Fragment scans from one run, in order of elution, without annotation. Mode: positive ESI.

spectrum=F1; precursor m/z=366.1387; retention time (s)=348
# m/z	RelativeIntensity [%]
99.0679	19
167.0254	16
205.1143	16
215.0936	24
218.1225	18
277.9218	22
285.1386	24
320.9893	19
334.2814	17
336.8867	19
366.1415	100

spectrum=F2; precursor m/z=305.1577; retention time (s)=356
# m/z	RelativeIntensity [%]
167.9906	4
175.9636	5
209.8750	3
211.8525	4
220.8923	6
234.8905	5
236.8950	4
236.9137	4
238.8998	5
253.9796	6
254.9073	5
257.8896	4
280.9039	13
281.9122	5
282.9026	11
287.2920	6
289.1804	4
291.1391	5
300.9175	5
303.1409	9
303.2020	4
305.1573	100

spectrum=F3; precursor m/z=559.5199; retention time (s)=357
# m/z	RelativeIntensity [%]
101.0792	10
167.0543	7
173.0743	8
181.0924	8
293.8346	5
368.1467	6
399.1613	5
419.0332	6
428.7535	6
487.7263	7
497.5305	8
500.9870	7
520.9152	6
540.9287	5
557.4254	7
559.5231	100

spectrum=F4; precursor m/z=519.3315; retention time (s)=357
# m/z	RelativeIntensity [%]
86.0518	7
123.1108	6
155.1110	7
175.9966	6
190.8989	6
203.0290	5
218.9952	6
291.1152	21
321.2846	6
347.1780	70
363.1347	9
387.8287	5
403.2417	100
403.2976	6
404.2388	13
435.1368	6
459.3027	70
460.3070	40
474.9918	8
481.2355	5
481.2861	26
482.2881	7

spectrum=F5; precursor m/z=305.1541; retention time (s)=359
# m/z	RelativeIntensity [%]
92.9749	7
164.9030	3
167.9962	4
189.1261	3
190.9061	3
210.8874	5
215.1955	5
228.8945	4
234.8986	4
246.8841	6
262.8205	4
262.8908	7
270.9172	3
280.9002	11
282.8976	10
284.8871	3
285.9154	4
292.0578	3
298.9049	4
305.1568	100

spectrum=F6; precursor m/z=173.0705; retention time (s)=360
# m/z	RelativeIntensity [%]
131.9291	59
133.9327	100
151.9447	100
157.1048	50
169.9484	69

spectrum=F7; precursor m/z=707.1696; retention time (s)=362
# m/z	RelativeIntensity [%]
184.0760	6
190.9008	8
213.1780	5
223.0621	10
287.0172	8
299.0878	6
356.0731	11
357.0654	12
360.0205	11
371.0971	15
372.1005	12
373.1079	20
374.1041	7
431.0775	6
432.0634	5
448.1118	5
451.1350	8
542.7885	7
626.5377	6
644.0117	10
679.0542	6
707.1708	100

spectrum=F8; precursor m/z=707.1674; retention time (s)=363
# m/z	RelativeIntensity [%]
223.0612	5
224.0614	4
285.0070	5
299.0789	4
301.0519	4
316.0475	2
348.9763	3
355.0716	8
356.0726	6
357.0715	6
359.0281	4
361.0273	4
371.1017	6
372.1016	9
373.1001	7
374.0983	5
430.0890	4
431.0906	4
445.1182	3
447.1185	6
448.1436	3
707.1682	100

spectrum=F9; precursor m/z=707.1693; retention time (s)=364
# m/z	RelativeIntensity [%]
225.0617	3
268.9974	3
281.0506	3
285.0052	3
297.0812	3
299.0778	5
300.0910	3
355.0670	10
356.0746	4
357.0701	6
359.0273	3
365.1386	3
371.1007	7
372.1009	6
373.0994	15
431.0947	4
432.0908	3
445.1196	4
446.1289	4
447.1186	8
606.0612	3
707.1696	100

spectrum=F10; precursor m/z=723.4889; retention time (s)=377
# m/z	RelativeIntensity [%]
264.9406	7
283.1629	6
337.2749	6
353.2290	7
383.1377	11
439.2060	12
495.2616	9
496.2735	9
551.3335	34
552.3250	14
607.3887	60
608.4003	35
622.0287	6
647.2480	8
663.3873	9
663.4533	100
663.5418	6
664.4635	55
666.4546	6
685.3911	6
685.4326	20
686.4432	8

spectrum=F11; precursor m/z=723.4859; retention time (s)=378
# m/z	RelativeIntensity [%]
212.0421	4
256.8927	5
327.0754	5
439.2097	15
440.2111	7
450.9716	4
481.7472	4
495.2653	48
496.2610	14
496.2983	4
530.0215	4
551.3276	47
552.3423	12
607.3984	47
608.4042	23
663.3439	4
663.4573	100
664.4568	75
665.4590	8
685.4337	39
686.4470	12
687.4573	7

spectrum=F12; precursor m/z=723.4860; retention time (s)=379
# m/z	RelativeIntensity [%]
383.1384	4
439.2030	6
495.2659	13
496.2658	7
551.3298	32
552.3334	9
607.3887	39
608.3987	23
663.4537	100
664.4587	50
665.4537	13
685.4365	25
686.4360	7

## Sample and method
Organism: Homo sapiens
Acquired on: maXis
Study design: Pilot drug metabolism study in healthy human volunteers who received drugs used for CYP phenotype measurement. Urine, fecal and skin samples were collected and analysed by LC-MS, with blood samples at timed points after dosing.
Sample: material: urine; clinical group: healthy
Title: DrugMetabolism
